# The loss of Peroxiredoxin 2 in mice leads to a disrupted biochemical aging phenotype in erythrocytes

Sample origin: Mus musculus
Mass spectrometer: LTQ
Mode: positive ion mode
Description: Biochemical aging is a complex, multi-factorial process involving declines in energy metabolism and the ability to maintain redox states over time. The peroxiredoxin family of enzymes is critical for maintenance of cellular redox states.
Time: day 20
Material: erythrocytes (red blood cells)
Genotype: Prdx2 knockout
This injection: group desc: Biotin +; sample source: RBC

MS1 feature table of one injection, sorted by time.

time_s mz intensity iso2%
303 729.7 1.2e4 -
303 584.5 1.1e4 -
303 550.9 9.4e3 -
304 214.2 4.9e4 -
304 384.3 4.1e4 -
304 556.3 4.0e4 -
304 281.3 3.9e4 -
304 477.3 2.3e4 -
304 659.1 1.1e4 -
304 471.2 1.1e4 -
304 479.4 1.1e4 -
304 142.2 1.0e4 -
304 398.3 7.5e4 -
304 237.2 6.2e4 -
304 263.4 5.5e4 -
304 431.3 5.5e4 -
304 686.3 4.0e4 -
304 687.7 2.0e4 -
304 829.0 1.3e4 -
304 546.2 1.3e4 -
304 712.4 1.2e4 -
304 728.4 9.7e3 -
305 834.9 5.2e4 -
305 221.1 3.0e4 -
305 238.2 2.3e4 -
305 451.0 1.3e4 -
305 626.3 1.2e4 -
305 660.0 1.1e4 -
305 655.4 1.1e4 -
305 299.2 5.6e4 -
305 294.1 5.4e4 -
305 412.3 5.0e4 -
305 720.2 2.0e4 -
305 684.1 1.8e4 -
305 736.3 1.1e4 -
305 824.5 6.7e4 -
305 807.0 6.6e4 -
305 805.2 6.5e4 -
305 286.0 6.1e4 -
305 828.2 5.2e4 -
